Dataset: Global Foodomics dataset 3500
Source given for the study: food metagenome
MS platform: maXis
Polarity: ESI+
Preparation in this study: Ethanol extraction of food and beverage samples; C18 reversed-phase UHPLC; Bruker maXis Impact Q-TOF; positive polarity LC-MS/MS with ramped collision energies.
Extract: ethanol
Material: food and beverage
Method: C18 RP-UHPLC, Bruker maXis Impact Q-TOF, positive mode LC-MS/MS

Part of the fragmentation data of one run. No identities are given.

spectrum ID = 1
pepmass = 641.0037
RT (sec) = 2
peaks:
509.888 [194] 602.019 [999] 603.038 [198]

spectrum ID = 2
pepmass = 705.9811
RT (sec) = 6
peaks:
455.999 [40] 582.011 [48] 602.021 [179] 603.013 [38] 622.022 [59]
644.010 [999] 645.015 [93] 657.987 [42] 685.982 [41] 705.979 [428]

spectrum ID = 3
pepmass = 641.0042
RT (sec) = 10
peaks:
428.855 [247] 582.021 [244] 602.027 [999]

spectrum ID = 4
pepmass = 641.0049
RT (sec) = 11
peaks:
602.019 [999]

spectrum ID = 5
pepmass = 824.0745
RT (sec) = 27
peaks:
203.053 [999] 204.057 [99] 365.106 [115] 644.011 [442] 645.017 [73]

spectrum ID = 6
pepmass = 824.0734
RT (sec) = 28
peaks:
203.053 [999] 204.055 [61] 205.056 [20] 365.107 [106] 479.050 [27]
644.010 [348] 645.014 [42]

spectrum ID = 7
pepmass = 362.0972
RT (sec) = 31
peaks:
85.029 [69] 99.046 [23] 109.027 [26] 127.039 [145] 140.070 [40]
145.051 [37] 161.028 [27] 170.997 [26] 182.996 [20] 185.043 [273]
189.006 [29] 191.038 [31] 201.008 [49] 203.053 [999] 204.058 [46]
214.988 [24] 219.020 [29] 243.016 [29] 261.030 [25] 279.037 [27]

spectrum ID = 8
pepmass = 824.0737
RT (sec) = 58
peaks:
203.053 [999] 204.055 [84] 205.064 [23] 365.104 [30] 644.010 [509]
645.016 [101]

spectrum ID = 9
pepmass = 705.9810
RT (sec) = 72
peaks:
365.101 [55] 582.020 [55] 602.023 [232] 603.028 [68] 622.021 [75]
644.008 [999] 645.011 [126] 705.989 [419]

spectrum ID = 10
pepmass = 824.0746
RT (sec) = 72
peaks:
146.062 [35] 188.071 [324] 189.074 [46] 203.053 [470] 204.058 [34]
205.097 [152] 540.010 [21] 622.029 [999] 623.036 [138] 644.008 [294]

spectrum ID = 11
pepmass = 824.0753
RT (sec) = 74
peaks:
146.060 [30] 159.091 [23] 188.070 [410] 189.078 [20] 203.053 [449]
204.056 [30] 205.096 [122] 206.101 [29] 249.062 [23] 622.029 [999]
623.031 [146] 624.039 [25] 644.010 [254] 645.013 [50]

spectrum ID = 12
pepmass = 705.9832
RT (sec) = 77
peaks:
582.014 [58] 602.023 [200] 622.029 [60] 623.037 [59] 644.010 [999]
645.012 [83] 685.974 [53] 705.983 [472]

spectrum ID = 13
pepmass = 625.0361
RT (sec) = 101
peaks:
393.971 [25] 455.988 [25] 475.993 [25] 477.989 [44] 540.006 [117]
558.018 [36] 622.029 [999] 623.032 [182]

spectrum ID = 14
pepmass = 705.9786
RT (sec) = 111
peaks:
455.984 [42] 602.033 [225] 622.031 [62] 644.009 [999] 645.010 [175]
685.970 [94] 705.981 [278]

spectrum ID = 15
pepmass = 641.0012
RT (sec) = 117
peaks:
602.024 [999] 622.029 [201]

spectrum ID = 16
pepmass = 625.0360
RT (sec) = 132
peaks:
393.972 [23] 455.988 [21] 475.994 [25] 477.989 [45] 540.006 [109]
558.017 [35] 622.029 [999] 623.032 [176]

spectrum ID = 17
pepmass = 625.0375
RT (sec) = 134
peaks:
393.970 [25] 455.987 [22] 475.994 [26] 477.990 [44] 540.006 [110]
558.016 [34] 622.029 [999] 623.032 [174]

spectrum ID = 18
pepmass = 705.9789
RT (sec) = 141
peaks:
84.962 [64] 540.003 [53] 582.009 [95] 602.026 [181] 622.046 [83]
644.010 [999] 645.014 [169] 705.983 [370]

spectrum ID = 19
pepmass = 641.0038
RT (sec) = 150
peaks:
301.069 [178] 479.991 [167] 602.022 [999] 603.028 [249]

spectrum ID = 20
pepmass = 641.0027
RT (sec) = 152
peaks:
300.493 [170] 602.021 [999]

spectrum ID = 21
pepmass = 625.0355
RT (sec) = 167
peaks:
393.972 [25] 455.988 [21] 475.994 [26] 477.990 [44] 540.006 [123]
558.017 [37] 622.029 [999] 623.032 [171]

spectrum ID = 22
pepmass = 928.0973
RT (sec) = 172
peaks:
185.041 [188] 307.079 [999] 308.082 [149]

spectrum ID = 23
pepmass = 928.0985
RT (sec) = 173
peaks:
185.042 [122] 307.079 [999] 308.084 [172] 644.014 [24]

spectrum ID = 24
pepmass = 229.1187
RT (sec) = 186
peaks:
117.058 [34] 128.985 [34] 130.066 [139] 138.089 [38] 143.073 [420]
144.083 [147] 146.058 [60] 154.065 [91] 155.072 [34] 156.080 [146]
157.087 [71] 158.097 [999] 159.098 [78] 167.073 [59] 168.080 [194]
169.084 [53] 196.076 [51] 214.084 [48]

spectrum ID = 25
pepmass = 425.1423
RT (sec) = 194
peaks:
107.050 [30] 120.081 [52] 131.002 [83] 264.125 [56] 341.150 [32]
425.142 [999]

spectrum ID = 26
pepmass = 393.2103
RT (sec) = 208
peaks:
84.045 [83] 86.096 [96] 110.070 [114] 120.081 [129] 129.101 [147]
130.051 [174] 165.051 [54] 185.165 [94] 245.130 [59] 393.211 [999]

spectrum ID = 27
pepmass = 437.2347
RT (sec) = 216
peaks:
86.096 [44] 129.102 [46] 147.077 [77] 211.141 [33] 227.100 [33]
244.133 [54] 254.147 [34] 285.142 [28] 288.204 [98] 435.267 [41]
437.235 [999]

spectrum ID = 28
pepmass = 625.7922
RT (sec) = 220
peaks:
393.970 [50] 413.979 [33] 415.973 [24] 455.987 [38] 475.997 [31]
476.998 [20] 477.990 [59] 478.993 [43] 535.759 [115] 536.261 [74]
536.762 [26] 540.004 [109] 541.008 [101] 558.016 [42] 559.020 [36]
616.787 [147] 617.289 [112] 617.790 [43] 622.028 [576] 623.031 [999]
624.033 [183]

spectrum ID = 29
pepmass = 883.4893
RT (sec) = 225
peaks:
200.139 [45] 228.134 [63] 230.114 [41] 308.198 [125] 325.186 [45]
349.168 [29] 409.244 [62] 440.248 [21] 535.327 [26] 537.307 [41]
559.301 [44] 636.380 [24] 638.352 [49] 656.360 [999] 657.365 [314]
658.368 [68] 764.426 [27] 883.485 [177]

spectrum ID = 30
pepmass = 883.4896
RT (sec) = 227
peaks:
135.002 [57] 167.005 [34] 195.111 [41] 200.141 [74] 228.132 [35]
308.194 [87] 309.202 [31] 325.193 [41] 409.245 [97] 440.247 [29]
537.304 [44] 559.290 [26] 622.026 [43] 636.369 [51] 638.342 [54]
639.353 [26] 656.362 [999] 657.367 [278] 658.370 [126] 883.483 [151]

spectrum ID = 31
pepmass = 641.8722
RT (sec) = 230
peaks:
86.097 [84] 101.070 [36] 130.050 [35] 147.077 [358] 157.022 [51]
169.133 [60] 173.130 [107] 198.083 [71] 200.145 [41] 201.123 [80]
216.099 [64] 227.103 [73] 244.130 [999] 245.135 [124] 263.133 [49]
288.156 [48] 297.190 [35] 305.180 [45] 369.181 [43] 398.202 [42]
416.219 [43] 504.242 [33] 562.009 [33] 602.020 [75] 603.021 [38]
617.795 [30] 627.359 [31]

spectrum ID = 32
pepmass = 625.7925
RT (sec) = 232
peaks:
331.954 [27] 393.972 [36] 394.973 [23] 413.978 [21] 455.986 [26]
456.989 [23] 475.996 [25] 477.989 [51] 478.989 [25] 535.761 [103]
536.263 [70] 536.769 [26] 540.007 [120] 541.010 [100] 558.016 [41]
559.018 [38] 616.787 [166] 617.288 [105] 617.792 [44] 622.029 [592]
623.032 [999] 624.034 [184]

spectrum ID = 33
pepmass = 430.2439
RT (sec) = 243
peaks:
99.044 [180] 112.992 [57] 115.041 [180] 120.082 [121] 123.118 [234]
159.064 [389] 159.093 [65] 176.092 [72] 201.126 [52] 216.123 [999]
217.128 [185] 242.138 [86] 430.243 [67]

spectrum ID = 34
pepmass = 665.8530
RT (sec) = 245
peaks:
173.131 [64] 214.087 [53] 226.117 [144] 340.155 [47] 540.009 [73]
557.284 [57] 565.797 [226] 566.295 [59] 602.040 [61] 622.033 [999]
623.030 [143]

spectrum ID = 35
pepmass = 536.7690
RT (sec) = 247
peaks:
112.076 [91] 414.335 [29] 457.207 [20] 461.742 [20] 527.763 [999]
528.264 [603] 528.768 [166] 529.265 [51]

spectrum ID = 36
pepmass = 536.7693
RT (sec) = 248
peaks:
84.082 [20] 112.077 [68] 414.337 [31] 457.210 [26] 527.763 [999]
528.266 [588] 528.768 [261] 529.270 [49]

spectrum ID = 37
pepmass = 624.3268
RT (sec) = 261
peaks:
393.971 [24] 455.988 [22] 475.994 [23] 477.990 [42] 540.007 [115]
558.017 [36] 622.029 [999]

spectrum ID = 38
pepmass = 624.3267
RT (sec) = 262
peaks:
393.971 [26] 455.989 [21] 475.994 [26] 477.989 [44] 540.006 [112]
558.016 [39] 622.028 [999]

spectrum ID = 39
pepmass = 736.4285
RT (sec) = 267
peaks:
116.066 [67] 120.080 [46] 131.000 [71] 135.003 [99] 141.103 [56]
197.130 [96] 213.124 [999] 214.122 [95] 622.026 [73] 638.357 [114]
644.013 [204] 645.027 [51]

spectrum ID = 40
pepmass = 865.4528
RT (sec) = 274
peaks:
70.066 [67] 133.062 [70] 135.003 [49] 155.081 [70] 183.077 [62]
213.090 [70] 217.139 [46] 230.114 [999] 231.117 [104] 252.135 [50]
329.189 [44] 337.227 [228] 338.229 [46] 365.220 [232] 366.231 [61]
483.259 [74] 512.297 [64] 581.348 [47] 594.325 [329] 595.323 [78]
609.343 [127] 611.314 [71] 710.390 [67] 711.368 [42] 728.392 [134]
729.395 [49] 838.437 [154] 839.439 [79]
